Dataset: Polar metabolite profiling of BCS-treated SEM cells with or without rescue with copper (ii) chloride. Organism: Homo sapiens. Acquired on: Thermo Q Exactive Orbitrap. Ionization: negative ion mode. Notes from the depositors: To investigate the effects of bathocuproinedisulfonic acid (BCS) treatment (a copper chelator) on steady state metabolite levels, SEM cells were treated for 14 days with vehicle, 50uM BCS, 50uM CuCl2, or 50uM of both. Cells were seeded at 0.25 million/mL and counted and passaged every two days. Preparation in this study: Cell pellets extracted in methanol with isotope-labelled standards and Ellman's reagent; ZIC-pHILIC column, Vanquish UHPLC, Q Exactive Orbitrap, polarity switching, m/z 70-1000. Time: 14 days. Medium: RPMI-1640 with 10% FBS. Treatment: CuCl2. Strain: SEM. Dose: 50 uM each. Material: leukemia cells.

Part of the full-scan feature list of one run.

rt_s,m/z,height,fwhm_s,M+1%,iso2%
574,320.081,1.7e5,4,-,-
574,144.067,1.6e5,22,-,-
574,96.009,1.6e5,58,-,-
574,357.047,1.6e5,16,-,-
574,227.067,1.5e5,9,-,-
574,341.977,1.4e5,10,-,-
574,249.025,1.4e5,15,-,-
574,371.974,1.3e5,10,-,-
574,338.066,1.3e5,6,-,-
574,256.046,1.3e5,16,-,-
574,329.061,1.2e5,9,-,-
574,283.046,1.2e5,4,-,-
574,264.983,1.2e5,12,-,-
574,519.100,1.1e5,13,-,-
574,273.061,1.1e5,22,-,-
574,360.056,1.1e5,10,-,-
575,293.052,9.3e5,16,-,-
575,405.067,2.3e5,12,-,-
575,232.083,1.8e5,10,-,-
576,290.052,2.0e6,12,14,-
576,168.028,1.7e6,15,-,-
576,409.099,1.5e6,35,-,-
576,246.062,1.2e6,10,9,-
576,323.042,7.0e5,11,18,-
576,228.051,6.8e5,9,-,-
576,104.035,6.0e5,13,-,-
576,341.052,5.1e5,13,-,-
576,361.078,4.1e5,13,-,-
576,108.042,4.0e5,10,-,-
576,347.062,3.6e5,16,-,-
576,272.041,3.6e5,18,-,-
576,167.035,3.2e5,39,-,-
576,407.084,3.1e5,16,-,-
576,232.046,3.1e5,9,-,-
576,365.073,3.1e5,12,-,-
576,189.041,3.0e5,18,-,-
576,389.074,2.9e5,23,32,-
576,271.046,2.7e5,18,-,-
576,207.051,2.6e5,10,-,-
576,205.035,2.5e5,24,-,-
576,359.063,2.4e5,11,-,-
576,327.036,2.4e5,15,-,-
576,329.052,2.2e5,15,-,-
576,146.906,2.1e5,9,-,-
576,151.056,2.0e5,10,-,-
576,172.061,1.9e5,7,-,-
576,185.046,1.9e5,46,-,-
576,145.193,1.9e5,7,-,-
576,279.036,1.8e5,30,-,-
576,274.057,1.7e5,13,-,-
576,297.026,1.7e5,12,-,-
576,229.959,1.7e5,28,-,-
576,419.093,1.7e5,6,-,-
576,139.004,1.5e5,36,-,-
576,349.020,1.5e5,10,-,-
576,394.992,1.5e5,9,-,-
576,281.052,1.4e5,34,-,-
576,367.089,1.4e5,12,-,-
576,276.073,1.4e5,11,-,-
576,435.079,1.4e5,17,-,-
576,363.057,1.3e5,18,-,-
576,225.150,1.2e5,4,-,-
576,447.079,1.2e5,6,-,-
576,299.880,1.2e5,9,-,-
576,248.078,1.2e5,9,-,-
576,342.960,1.1e5,13,-,-
577,278.060,2.5e5,27,-,-
577,96.970,1.7e6,6,-,-
577,162.041,5.0e5,33,-,-
577,221.030,4.6e5,13,-,-
577,272.089,3.8e5,36,-,-
577,293.099,2.4e5,7,-,-
577,98.025,2.3e5,77,-,-
577,161.029,2.2e5,24,-,-
577,142.015,2.1e5,15,-,-
577,476.165,1.9e5,6,-,-
577,157.014,1.9e5,25,-,-
577,220.147,1.7e5,7,-,-
577,184.062,1.5e5,19,-,-
577,423.079,1.4e5,6,-,-
577,179.020,1.4e5,24,-,-
577,381.105,1.3e5,12,-,-
577,135.045,1.3e5,19,-,-
577,267.072,1.3e5,18,-,-
577,282.994,1.2e5,11,-,-
578,498.147,1.8e5,8,-,-
578,102.020,7.1e5,18,-,-
578,369.047,6.1e5,13,19,-
578,233.030,2.5e5,25,-,-
578,397.115,2.2e5,8,-,-
578,137.036,1.6e5,55,-,-
578,401.074,1.5e5,17,-,-
578,463.052,1.2e5,15,-,-
578,269.249,1.2e5,34,-,-
578,285.025,1.1e5,19,-,-
578,152.035,1.1e5,7,-,-
580,329.112,1.4e6,7,13,3
580,659.233,4.1e5,6,24,-
580,291.036,2.7e5,16,-,-
580,131.035,3.1e5,28,-,-
